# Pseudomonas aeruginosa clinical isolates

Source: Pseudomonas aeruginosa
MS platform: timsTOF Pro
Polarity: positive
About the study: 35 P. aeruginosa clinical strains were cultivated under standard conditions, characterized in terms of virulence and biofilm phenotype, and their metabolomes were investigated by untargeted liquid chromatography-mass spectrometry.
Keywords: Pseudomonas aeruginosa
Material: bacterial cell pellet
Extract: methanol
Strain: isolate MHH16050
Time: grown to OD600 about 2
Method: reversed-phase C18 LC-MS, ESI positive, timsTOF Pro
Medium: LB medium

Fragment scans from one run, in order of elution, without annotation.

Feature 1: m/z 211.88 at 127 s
70.73  999, 81.58  87, 86.62  661, 87.61  124, 93.52  55, 116.34  80, 125.28  586, 127.14  64, 133.25  218, 137.19  90, 153.08  218, 156.99  55, 169.01  131, 170.01  115, 194.90  383, 197.90  87, 211.88  152, 211.93  64

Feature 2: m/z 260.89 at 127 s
84.58  49, 86.62  999, 87.61  41, 130.22  110, 132.26  204, 147.13  142, 148.11  45

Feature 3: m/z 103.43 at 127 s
51.85  567, 52.34  69, 58.83  92, 74.64  98, 75.64  92, 77.64  999, 78.03  45, 85.49  90, 103.43  546

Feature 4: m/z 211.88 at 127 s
55.84  98, 70.73  603, 84.62  142, 86.62  442, 86.63  125, 87.61  98, 115.33  85, 123.30  73, 125.27  999, 126.27  78, 132.26  432, 133.25  242, 141.20  110, 142.15  61, 153.08  432, 155.07  100, 164.04  66, 169.01  237, 169.95  61, 170.01  61, 183.01  76, 194.78  61, 194.90  274, 195.90  68, 197.90  93, 211.88  83

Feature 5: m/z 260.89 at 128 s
56.83  53, 69.74  63, 84.58  89, 86.62  999, 130.22  178, 132.26  210, 147.13  146, 148.11  45

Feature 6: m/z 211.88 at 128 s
45.92  117, 70.73  667, 74.65  88, 78.63  86, 81.58  78, 84.58  80, 86.62  420, 87.61  545, 93.52  130, 98.48  140, 105.41  143, 115.34  119, 125.28  999, 132.26  246, 133.25  342, 134.25  101, 136.20  60, 153.08  304, 154.08  62, 169.01  169, 170.01  249, 194.90  402, 197.83  41, 197.90  86, 211.88  88

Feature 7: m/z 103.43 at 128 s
51.84  318, 52.39  52, 53.85  107, 57.81  138, 60.83  143, 69.18  125, 69.74  81, 77.64  733, 78.63  86, 103.31  57, 103.43  999

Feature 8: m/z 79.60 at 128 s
47.85  75, 49.81  136, 61.75  111, 61.76  68, 62.75  156, 64.71  999, 65.45  43, 65.71  95, 79.60  281, 79.63  100

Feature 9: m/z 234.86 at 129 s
70.73  208, 81.61  76, 82.61  130, 83.61  66, 93.51  95, 110.39  681, 138.18  57, 146.12  133, 162.07  94, 166.01  72, 206.91  105, 216.88  32, 234.87  999

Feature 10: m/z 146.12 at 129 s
51.84  95, 69.63  71, 77.64  155, 84.62  347, 89.02  126, 91.53  221, 100.42  90, 101.33  71, 103.43  85, 104.42  66, 106.37  98, 117.31  87, 118.32  188, 119.30  352, 128.23  999, 129.22  87, 146.12  139

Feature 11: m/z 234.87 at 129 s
70.73  199, 81.61  47, 82.61  91, 83.61  89, 86.62  33, 93.51  37, 110.39  676, 138.18  45, 146.12  76, 162.07  64, 166.01  63, 206.92  101, 216.88  33, 234.87  999

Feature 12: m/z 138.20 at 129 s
51.85  76, 65.74  41, 77.64  271, 91.53  88, 93.53  188, 103.43  210, 105.40  128, 121.30  999, 122.29  81

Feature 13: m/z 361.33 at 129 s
55.85  98, 56.83  53, 72.73  999, 84.58  219, 86.62  601, 87.57  88, 97.47  50, 99.50  44, 120.31  42, 129.28  49, 130.22  123, 132.26  825, 136.17  256, 137.16  59, 141.19  47, 148.11  115, 169.03  93, 184.92  41, 185.98  56, 196.91  150, 202.87  89, 213.89  82, 225.84  59, 227.80  164, 230.85  49, 244.82  187, 261.85  185

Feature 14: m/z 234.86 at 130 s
56.83  24, 70.73  221, 81.61  33, 82.61  95, 83.61  70, 93.51  53, 110.39  596, 111.39  25, 138.18  47, 146.12  160, 162.07  47, 166.01  90, 206.92  52, 216.88  33, 234.87  999

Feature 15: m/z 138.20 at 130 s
51.85  84, 65.75  49, 77.64  243, 91.53  107, 93.53  166, 103.43  189, 105.41  142, 121.30  999, 122.30  58

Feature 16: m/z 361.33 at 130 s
55.84  192, 70.69  51, 72.73  976, 73.72  59, 84.58  168, 86.62  697, 87.57  70, 97.47  45, 120.31  105, 130.22  40, 132.26  999, 133.21  44, 136.17  272, 148.11  81, 169.03  44, 184.92  85, 185.98  96, 186.96  120, 196.91  50, 202.87  105, 213.89  126, 215.87  54, 225.84  57, 227.80  147, 230.85  52, 243.83  45, 244.82  187, 261.85  169

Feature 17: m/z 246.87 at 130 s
55.84  125, 56.83  111, 69.74  53, 72.73  835, 84.58  999, 84.62  62, 86.62  540, 101.41  44, 102.44  253, 118.34  624, 133.21  56, 136.19  52, 138.20  45, 155.12  61, 182.98  664, 183.98  93

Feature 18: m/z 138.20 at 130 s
77.64  122, 91.53  71, 93.53  139, 103.43  113, 105.40  75, 121.30  999, 122.29  79

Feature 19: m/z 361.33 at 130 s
55.84  175, 70.69  51, 72.73  999, 73.72  48, 84.58  285, 85.56  62, 86.62  699, 87.57  70, 88.54  53, 120.31  53, 130.22  80, 132.26  632, 133.25  46, 136.17  314, 139.16  41, 148.11  120, 169.03  186, 184.92  99, 185.98  95, 196.91  67, 202.87  81, 213.89  123, 227.80  177, 230.85  62, 244.82  201, 261.85  152, 297.96  47

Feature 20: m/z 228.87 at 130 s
70.73  339, 70.88  107, 72.57  104, 72.72  371, 83.62  89, 84.58  999, 84.62  187, 85.56  131, 97.46  110, 109.39  181, 110.34  98, 115.25  181, 118.34  140, 119.34  137, 129.28  259, 130.25  155, 137.23  125, 140.17  113, 159.06  86, 165.05  119, 182.99  143, 183.03  42, 183.98  137, 195.88  119

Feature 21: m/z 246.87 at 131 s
55.84  117, 56.83  317, 57.83  56, 69.74  74, 72.73  864, 83.61  53, 84.58  999, 85.57  83, 86.62  762, 102.44  394, 103.44  54, 110.42  48, 118.34  586, 119.34  75, 129.28  77, 158.54  75, 182.98  626, 183.98  103, 184.00  43, 184.90  45, 200.93  42, 228.87  61

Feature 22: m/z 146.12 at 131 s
50.84  102, 65.74  97, 75.57  107, 75.64  145, 77.64  142, 84.62  805, 91.47  105, 91.53  182, 91.55  102, 95.50  92, 100.51  157, 103.43  77, 117.32  85, 118.32  289, 119.30  366, 128.23  999, 129.12  132, 146.12  778

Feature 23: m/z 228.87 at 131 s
56.83  240, 67.74  163, 68.73  150, 70.73  213, 72.72  187, 84.58  999, 84.62  226, 84.89  70, 86.62  117, 102.47  143, 110.39  103, 118.34  230, 119.58  57, 120.31  120, 128.29  83, 141.05  83, 141.19  47, 147.17  130, 159.06  80, 166.00  77, 176.02  107, 180.97  100, 182.99  73, 183.98  103, 228.87  133

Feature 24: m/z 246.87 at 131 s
56.83  146, 72.73  281, 73.72  76, 84.58  999, 84.62  44, 86.62  695, 87.61  45, 91.53  53, 102.44  92, 118.34  395, 120.31  63, 129.28  89, 182.98  297, 183.98  56

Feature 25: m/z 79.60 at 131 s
47.85  164, 49.81  65, 61.71  60, 61.75  225, 62.75  63, 63.71  117, 64.71  999, 79.57  42, 79.60  688

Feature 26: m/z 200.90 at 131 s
55.84  42, 56.83  191, 72.73  59, 84.58  999, 84.62  84, 85.58  87, 86.62  97, 90.54  288, 118.20  41, 127.27  66, 155.05  111, 155.09  53, 156.09  43, 156.11  57, 173.96  54, 184.83  45, 184.93  55, 190.93  42

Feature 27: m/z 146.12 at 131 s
56.83  80, 65.74  88, 65.75  78, 77.64  178, 81.64  69, 84.62  439, 91.53  366, 103.43  74, 105.41  78, 111.25  84, 111.84  80, 117.32  165, 118.32  215, 119.30  165, 128.23  999, 129.23  114, 146.12  368

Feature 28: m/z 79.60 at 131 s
47.85  99, 49.81  48, 61.75  126, 62.75  123, 63.71  41, 64.71  999, 79.60  326

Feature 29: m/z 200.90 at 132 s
56.83  73, 67.73  40, 70.73  114, 81.61  74, 84.58  999, 84.62  59, 90.54  237, 127.28  81, 155.09  133, 156.07  74

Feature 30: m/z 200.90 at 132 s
56.83  107, 68.73  40, 70.73  45, 72.69  49, 81.61  92, 82.62  83, 84.58  999, 84.62  49, 88.55  49, 90.54  377, 102.44  67, 104.36  47, 110.38  49, 129.13  40, 153.09  53, 155.09  266, 182.95  75, 183.93  71, 184.93  59

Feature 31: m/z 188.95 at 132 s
45.91  76, 55.81  68, 69.72  57, 69.74  82, 84.62  189, 85.49  97, 86.62  239, 89.54  78, 103.36  75, 116.34  59, 117.32  78, 117.78  60, 119.32  105, 120.32  65, 122.26  65, 126.17  70, 130.23  63, 142.15  33, 143.15  44, 144.15  43, 144.18  184, 154.08  90, 157.58  57, 167.93  33, 169.01  133, 170.01  52, 170.90  22, 170.97  24, 171.02  392, 172.01  49, 188.95  999

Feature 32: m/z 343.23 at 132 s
70.73  999, 71.72  167, 84.58  217, 86.62  462, 98.48  94, 98.51  148, 108.42  82, 121.30  243, 122.30  120, 125.28  506, 126.25  80, 129.28  82, 132.26  560, 136.17  97, 136.21  122, 147.13  323, 153.08  240, 155.09  113, 169.07  80, 170.01  80, 176.48  85, 192.89  78, 194.90  535, 195.90  87, 196.95  132, 198.88  75, 202.94  85, 211.88  236, 211.91  87, 214.91  137, 224.83  85, 226.86  104, 243.87  688, 244.88  144, 265.39  85, 275.92  82

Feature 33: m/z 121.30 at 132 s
51.84  97, 65.74  56, 77.64  811, 91.53  578, 93.53  546, 95.49  82, 103.43  999, 104.43  76, 105.41  498, 106.40  42, 121.30  841

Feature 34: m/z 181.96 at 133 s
65.74  122, 77.64  209, 86.62  42, 91.53  745, 92.53  45, 95.49  134, 105.40  63, 107.39  98, 117.32  47, 119.30  416, 123.26  615, 136.20  999, 137.20  84, 147.10  136, 165.01  64

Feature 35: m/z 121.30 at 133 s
51.85  96, 65.75  56, 77.64  639, 78.63  55, 91.53  608, 93.53  508, 103.43  999, 104.43  62, 105.41  428, 121.30  986

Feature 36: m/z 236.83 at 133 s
74.65  106, 91.53  62, 110.39  44, 128.23  232, 146.12  999, 147.12  109

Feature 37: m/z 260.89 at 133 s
69.74  49, 84.58  113, 86.62  999, 87.61  60, 130.22  107, 147.13  95, 148.11  88

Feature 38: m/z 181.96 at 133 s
65.74  261, 77.64  203, 91.53  783, 92.53  95, 95.49  237, 98.39  55, 103.43  51, 105.41  140, 107.39  235, 109.39  96, 119.30  559, 121.30  63, 123.26  784, 136.20  999, 137.20  87, 147.10  277, 154.09  69, 165.01  54, 166.01  41

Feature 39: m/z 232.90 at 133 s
70.73  57, 72.73  73, 74.69  106, 84.62  43, 86.62  999, 110.39  239, 118.34  53, 120.31  94

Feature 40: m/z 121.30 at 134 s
51.85  90, 65.75  56, 77.64  586, 91.53  452, 93.53  377, 95.49  59, 103.43  999, 104.43  47, 105.41  415, 121.30  713
